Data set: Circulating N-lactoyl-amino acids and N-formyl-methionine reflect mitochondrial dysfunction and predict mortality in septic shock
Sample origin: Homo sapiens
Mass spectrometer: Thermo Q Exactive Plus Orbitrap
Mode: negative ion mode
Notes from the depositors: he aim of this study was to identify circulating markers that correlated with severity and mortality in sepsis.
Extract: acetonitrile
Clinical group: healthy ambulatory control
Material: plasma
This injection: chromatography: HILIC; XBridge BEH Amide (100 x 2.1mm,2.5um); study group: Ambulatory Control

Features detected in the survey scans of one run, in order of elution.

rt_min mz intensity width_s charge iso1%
5.07 275.108 4.6e5 12 - -
5.07 125.004 4.5e5 7 - -
5.07 231.082 4.4e5 13 - -
5.07 330.150 4.2e5 7 - -
5.07 278.118 3.6e5 13 - -
5.07 91.029 3.2e5 13 - -
5.07 308.135 3.2e5 8 - -
5.07 296.135 3.0e5 6 - -
5.07 356.157 2.9e5 5 - -
5.07 302.155 2.4e5 7 - -
5.07 326.146 2.4e5 6 - -
5.07 270.092 2.4e5 10 - -
5.07 88.012 2.2e5 13 - -
5.07 225.054 2.2e5 14 - -
5.07 259.013 2.2e5 8 - -
5.07 219.046 1.9e5 8 - -
5.07 381.150 1.9e5 13 - -
5.07 264.072 1.8e5 12 - -
5.07 539.115 1.7e5 6 - -
5.07 353.157 1.5e5 7 - -
5.07 565.229 1.5e5 14 - -
5.07 189.077 1.5e5 7 - -
5.07 332.166 1.5e5 14 - -
5.07 313.115 1.5e5 10 - -
5.07 81.953 1.4e5 5 - -
5.07 277.087 1.3e5 12 - -
5.07 107.024 1.1e5 13 - -
5.07 375.141 9.5e4 7 - -
5.07 247.068 9.0e4 7 - -
5.07 115.015 7.7e4 12 - -
5.07 106.981 7.5e4 18 - -
5.09 299.098 7.9e5 6 - -
5.09 305.118 6.6e5 6 - -
5.09 364.161 4.4e5 7 1 18
5.09 272.098 4.3e5 12 - -
5.09 145.062 4.2e5 7 - -
5.09 324.130 4.0e5 8 - -
5.09 370.181 3.9e5 7 - -
5.09 227.079 2.9e5 12 - -
5.09 312.094 2.8e5 8 - -
5.09 325.125 2.5e5 5 - -
5.09 371.126 2.3e5 14 - -
5.09 91.059 2.1e5 9 - -
5.09 84.009 1.8e5 12 - -
5.09 86.025 1.5e5 15 - -
5.09 107.042 1.5e5 10 - -
5.09 199.007 1.3e5 21 - -
5.09 334.127 1.3e5 9 - -
5.09 178.072 9.1e4 22 - -
5.09 133.039 7.0e4 8 - -
5.11 253.057 3.1e5 12 - -
5.11 216.099 3.0e5 5 - -
5.11 191.056 2.6e5 7 - -
5.11 318.113 2.6e5 9 - -
5.11 221.062 2.2e5 13 - -
5.11 133.014 1.9e5 23 - -
5.11 96.017 1.7e5 13 - -
5.11 133.051 1.4e5 7 - -
5.11 200.986 1.1e5 10 - -
5.11 207.051 1.1e5 13 - -
5.11 115.002 9.0e4 10 - -
5.11 143.021 8.8e4 35 - -
5.11 221.161 6.5e4 8 - -
5.13 340.125 5.2e5 10 - -
5.13 346.145 3.9e5 9 - -
5.13 339.141 3.7e5 7 - -
5.13 311.110 3.4e5 5 - -
5.13 317.130 3.3e5 6 - -
5.13 237.091 2.8e5 13 - -
5.13 125.053 2.3e5 10 - -
5.13 321.080 2.3e5 13 - -
5.13 201.038 1.9e5 9 - -
5.13 185.159 1.6e5 8 - -
5.13 186.077 1.6e5 13 - -
5.13 271.067 1.6e5 12 - -
5.13 293.176 1.5e5 15 - -
5.13 131.046 1.5e5 7 - -
5.13 389.085 1.5e5 9 - -
5.13 373.164 1.1e5 8 - -
5.13 193.072 1.1e5 9 - -
5.13 179.072 9.7e4 9 - -
5.13 130.041 9.6e4 12 - -
5.15 171.066 5.1e5 5 - -
5.15 117.033 4.9e5 8 - -
5.15 192.045 3.7e5 7 - -
5.15 267.079 3.3e5 9 - -
5.15 345.161 3.2e5 6 - -
5.15 327.100 3.2e5 13 - -
5.15 163.061 2.9e5 9 - -
5.15 81.035 2.3e5 12 - -
5.15 74.026 2.1e5 6 - -
5.15 205.052 2.0e5 12 - -
5.15 303.112 1.7e5 9 - -
5.15 111.009 1.3e5 14 - -
5.15 113.989 8.4e4 8 - -
5.15 335.129 7.8e4 6 - -
5.15 156.012 7.7e4 77 - -
5.17 310.097 7.7e5 3 1 21
5.17 122.045 7.6e5 13 - -
5.17 316.116 7.0e5 5 - -
5.17 99.009 6.8e5 13 - -
5.17 364.136 6.5e5 10 - -
5.17 76.040 6.4e5 10 - -
5.17 102.046 6.4e5 10 - -
5.17 115.040 6.0e5 13 - -
5.17 97.030 5.9e5 12 - -
5.17 156.027 5.8e5 10 - -
5.17 370.156 5.4e5 10 - -
5.17 269.088 5.0e5 12 - -
5.17 225.061 4.7e5 12 - -
5.17 112.017 4.6e5 8 - -
5.17 94.039 4.3e5 10 - -
5.17 120.057 4.0e5 10 - -
5.17 110.045 3.8e5 10 - -
5.17 135.048 3.7e5 10 - -
5.17 104.062 3.4e5 12 - -
5.17 169.070 3.3e5 10 - -
5.17 152.056 3.1e5 7 - -
5.17 135.035 2.6e5 9 - -
5.17 153.059 2.6e5 10 - -
5.17 377.147 2.4e5 13 - -
5.17 86.052 2.1e5 10 - -
5.17 99.028 2.0e5 9 - -
5.17 413.116 1.6e5 9 - -
5.17 88.040 1.5e5 13 - -
5.17 134.036 1.4e5 10 - -
5.17 91.004 1.3e5 12 - -
5.17 116.026 1.2e5 7 - -
5.17 226.083 1.1e5 9 - -
5.17 214.928 1.0e5 14 - -
5.17 165.050 5.7e4 7 - -
5.19 153.017 7.3e5 10 - -
5.19 439.161 5.0e5 3 - -
5.19 99.045 4.8e5 10 - -
5.19 282.084 4.8e5 6 - -
5.19 77.016 4.2e5 13 - -
5.19 107.035 4.0e5 12 - -
5.19 261.059 3.6e5 10 - -
5.19 407.096 3.5e5 10 - -
5.19 183.060 2.4e5 13 - -
5.19 158.034 1.8e5 5 - -
5.19 76.028 1.7e5 8 - -
5.19 151.059 1.6e5 9 - -
5.19 204.051 1.6e5 9 - -
5.19 171.027 1.5e5 8 - -
5.19 309.132 1.2e5 10 - -
5.19 113.993 1.2e5 6 - -
5.19 146.025 1.1e5 22 - -
5.19 110.025 9.6e4 13 - -
5.19 249.069 7.3e4 7 - -
5.21 282.119 6.3e5 5 - -
5.21 288.140 5.1e5 5 - -
5.21 315.093 5.1e5 9 - -
5.21 321.113 4.5e5 9 - -
5.21 117.019 4.4e5 25 - -
5.21 259.076 3.4e5 12 - -
5.21 127.001 3.4e5 13 - -
5.21 128.005 2.9e5 10 - -
5.21 215.067 2.6e5 7 - -
5.21 215.021 2.2e5 15 - -
5.21 162.041 2.1e5 12 - -
5.21 195.088 1.7e5 5 - -
5.21 310.114 1.3e5 9 - -
5.21 156.050 1.1e5 8 - -
5.21 210.071 1.1e5 10 - -
5.21 235.020 1.0e5 9 - -
5.21 118.051 9.3e4 9 - -
5.23 223.020 6.9e5 6 - -
5.23 547.169 2.9e5 19 - -
5.23 215.045 2.1e5 7 - -
5.23 116.972 1.1e5 12 - -
5.23 125.036 1.1e5 4 - -
5.25 342.119 4.4e5 5 - -
5.25 319.067 4.1e5 5 - -
5.25 132.067 3.7e5 5 - -
5.25 348.139 2.8e5 5 - -
5.25 125.018 2.2e5 5 - -
5.25 275.054 1.2e5 6 - -
5.25 157.037 9.1e4 7 - -
5.25 90.010 8.7e4 34 - -
5.27 145.014 7.4e5 6 - -
5.27 96.021 6.9e5 7 - -
5.27 183.029 4.7e5 7 - -
5.27 278.070 4.2e5 5 - -
5.27 158.082 3.3e5 5 - -
5.27 372.042 2.5e5 6 - -
5.27 172.025 2.1e5 5 - -
5.27 143.108 9.0e4 26 - -
5.27 111.031 8.5e4 10 - -
5.27 102.064 7.9e4 17 - -
5.27 160.025 7.8e4 11 - -
5.29 285.001 3.3e5 6 - -
5.29 245.043 2.2e5 5 - -
5.29 142.051 2.0e5 8 - -
5.29 112.999 1.8e5 8 - -
5.29 187.098 1.5e5 5 - -
5.29 123.902 1.5e5 8 - -
5.29 174.041 1.2e5 7 - -
5.29 81.009 1.2e5 6 - -
5.29 283.264 1.0e5 14 - -
5.29 256.236 7.1e4 10 - -
5.29 156.005 6.4e4 7 - -
5.31 547.042 8.4e5 6 1 22
5.31 209.067 3.6e5 6 - -
5.31 278.981 3.2e5 6 - -
5.31 333.069 2.6e5 5 - -
5.31 87.020 1.2e5 21 - -
5.31 122.000 9.0e4 5 - -
5.31 114.936 7.2e4 8 - -
5.31 106.041 7.0e4 11 - -
5.31 97.005 6.7e4 6 - -
5.31 153.030 4.2e4 7 - -
5.33 191.020 7.5e5 10 - -
5.33 147.030 7.2e5 7 - -
5.33 129.019 5.2e5 27 - -
5.33 189.003 5.1e5 8 - -
5.33 373.005 4.8e5 6 - -
5.33 144.030 4.6e5 6 - -
5.33 322.083 3.0e5 4 - -
5.33 379.013 2.7e5 6 - -
5.33 328.103 2.7e5 4 - -
5.33 194.906 1.9e5 5 - -
5.33 563.015 1.7e5 5 - -
5.33 211.028 1.5e5 7 - -
5.33 753.025 1.3e5 5 - -
5.33 112.015 8.4e4 12 - -
5.33 156.001 6.2e4 10 - -
5.33 148.040 5.6e4 5 - -
5.33 127.015 5.2e4 7 - -
5.35 160.062 7.3e5 5 - -
5.35 124.007 7.0e5 5 - -
5.35 366.109 6.7e5 5 - -
5.35 321.113 3.9e5 5 - -
5.35 315.093 3.2e5 5 - -
5.35 378.150 3.0e5 5 - -
5.35 365.139 2.7e5 5 - -
5.35 264.998 2.2e5 7 - -
5.35 371.160 1.4e5 4 - -
5.35 510.201 1.2e5 13 - -
5.35 193.035 1.2e5 6 - -
5.35 199.170 6.4e4 5 - -
5.37 88.041 5.0e5 7 - -
5.37 98.949 6.4e4 5 - -
5.39 94.981 2.8e5 12 - -
5.39 84.009 2.5e5 5 - -
5.39 236.861 2.5e5 4 - -
5.39 141.067 2.0e5 5 - -
5.39 334.839 1.2e5 8 - -
5.39 134.036 4.7e4 12 - -
5.41 337.054 6.6e5 6 - -
5.41 343.074 6.1e5 6 - -
5.41 179.038 5.8e5 6 - -
5.41 441.051 1.2e5 7 - -
5.41 160.949 1.1e5 8 - -
5.41 265.075 9.5e4 6 - -
5.43 200.033 5.8e5 5 - -
5.43 187.001 3.3e5 16 - -
5.43 190.011 3.2e5 8 - -
5.43 435.031 1.6e5 5 - -
5.43 277.033 1.5e5 6 - -
5.43 283.053 1.3e5 5 - -
5.43 217.012 1.3e5 4 - -
5.43 214.049 1.2e5 5 - -
5.43 168.991 1.1e5 7 - -
5.43 267.091 7.0e4 7 - -
5.43 840.754 6.8e4 10 - -
5.43 115.983 6.4e4 6 - -
5.45 336.971 7.2e5 13 - -
5.45 238.994 4.4e5 10 - -
5.45 143.970 2.3e5 10 - -
5.45 788.784 1.0e5 12 - -
5.45 97.965 9.3e4 19 - -
5.45 312.823 6.9e4 14 - -
5.47 490.857 6.3e5 19 1 13
5.47 434.948 4.3e5 12 - -
5.47 338.929 4.2e5 13 - -
5.47 354.925 3.9e5 15 1 12
5.47 882.765 3.3e5 6 1 32
5.47 650.852 2.4e5 12 - -
5.47 532.925 2.1e5 7 - -
5.47 240.952 1.9e5 13 - -
5.47 171.006 1.4e5 12 - -
5.47 293.919 1.2e5 17 - -
5.47 630.902 1.2e5 12 - -
5.47 748.850 1.2e5 5 - -
5.47 113.000 9.7e4 6 - -
5.47 510.885 9.1e4 13 - -
5.47 328.900 8.9e4 6 - -
5.49 550.878 8.0e5 13 1 11
5.49 454.919 7.6e5 10 - -
5.49 356.940 7.5e5 12 - -
5.49 433.906 6.2e5 8 - -
5.49 237.953 4.6e5 13 - -
5.49 604.865 4.6e5 12 1 21
5.49 256.947 4.4e5 17 - -
5.49 108.013 4.3e5 5 - -
5.49 552.896 3.6e5 12 - -
5.49 842.829 3.5e5 9 - -
5.49 205.989 3.4e5 5 - -
5.49 436.906 2.8e5 13 - -
5.49 844.829 2.1e5 7 - -
5.49 650.877 2.1e5 7 - -
5.49 531.883 1.9e5 10 - -
5.49 534.883 1.7e5 10 - -
5.49 690.809 1.6e5 9 - -
5.49 134.944 1.5e5 10 - -
5.49 230.043 1.5e5 12 - -
5.49 435.904 1.4e5 12 - -
5.49 592.831 1.3e5 13 - -
5.49 982.737 1.3e5 9 - -
5.49 71.878 1.2e5 7 - -
5.49 338.969 1.1e5 12 - -
5.49 122.960 1.0e5 6 - -
5.49 393.883 1.0e5 17 - -
5.49 742.777 1.0e5 14 - -
5.49 980.741 9.6e4 10 - -
5.49 340.927 9.4e4 10 - -
5.49 141.955 7.6e4 6 - -
5.49 258.945 7.2e4 17 - -
5.51 228.028 7.7e5 7 - -
5.51 97.977 5.4e5 10 - -
5.51 132.946 4.0e5 15 - -
5.51 648.853 3.8e5 14 - -
5.51 337.928 2.7e5 10 - -
5.51 158.922 1.0e5 14 - -
5.53 511.985 7.4e5 6 - -
5.53 172.012 7.1e5 6 - -
5.53 440.948 6.9e5 6 - -
5.53 582.934 6.2e5 6 - -
5.53 91.053 6.1e5 5 - -
5.53 514.995 5.6e5 5 - -
5.53 609.962 4.7e5 3 - -
5.53 339.961 4.6e5 6 - -
5.53 157.003 4.6e5 15 - -
5.53 612.972 4.2e5 5 - -
5.53 169.002 4.2e5 6 - -
5.53 675.902 4.1e5 6 - -
5.53 91.047 3.8e5 3 - -
5.53 175.012 3.3e5 5 - -
5.53 680.914 3.2e5 6 - -
5.53 88.043 3.1e5 6 - -
5.53 93.055 3.1e5 5 - -
5.53 484.938 3.0e5 5 - -
5.53 90.045 2.3e5 6 - -
5.53 776.889 2.2e5 5 - -
5.53 620.870 1.9e5 6 - -
5.53 486.955 1.6e5 6 - -
5.53 715.838 1.5e5 5 - -
5.53 773.879 1.5e5 6 - -
5.53 540.923 1.4e5 5 - -
5.53 421.907 1.2e5 6 - -
5.53 341.959 1.2e5 5 - -
5.53 481.929 1.1e5 6 - -
5.53 579.903 1.0e5 5 - -
5.53 492.837 6.3e4 19 - -
5.53 735.799 6.0e4 12 - -
5.53 113.036 5.6e4 13 - -
5.54 342.971 7.9e5 6 - -
5.54 173.053 7.2e5 6 - -
5.54 316.031 7.0e5 5 - -
5.54 678.912 6.5e5 6 - -
5.54 319.041 5.3e5 5 - -
5.54 191.007 4.9e5 5 - -
5.54 217.051 3.8e5 5 - -
5.54 410.998 3.6e5 5 - -
5.54 147.017 3.6e5 5 - -
5.54 437.938 3.6e5 6 - -
5.54 170.033 3.5e5 5 - -
5.54 538.924 3.5e5 5 - -
5.54 170.043 3.2e5 7 - -
5.54 217.042 3.1e5 5 - -
5.54 718.848 3.0e5 6 - -
5.54 160.993 2.8e5 16 - -
5.54 326.940 2.7e5 5 - -
5.54 244.994 2.6e5 5 - -
5.54 187.997 2.4e5 5 - -
5.54 92.048 2.2e5 6 - -
5.54 442.946 2.2e5 6 - -
5.54 144.007 2.1e5 5 - -
5.54 323.930 2.0e5 7 - -
5.54 535.914 2.0e5 5 - -
5.54 89.038 2.0e5 5 - -
5.54 424.917 1.9e5 6 - -
5.54 344.969 1.9e5 5 - -
5.54 508.975 1.8e5 5 - -
5.54 412.907 1.7e5 12 - -
5.54 522.893 1.6e5 6 - -
5.54 219.038 1.4e5 7 - -
5.54 274.124 1.3e5 13 - -
5.54 241.984 1.1e5 5 - -
5.54 388.978 1.1e5 6 - -
5.54 88.013 1.1e5 6 - -
5.54 357.945 1.1e5 7 - -
5.54 386.961 9.6e4 5 - -
5.54 88.069 8.9e4 7 - -
5.54 288.984 7.8e4 5 - -
5.54 213.961 7.6e4 17 - -
5.54 336.933 7.0e4 12 - -
5.56 260.076 6.8e5 5 - -
5.56 326.016 5.6e5 6 - -
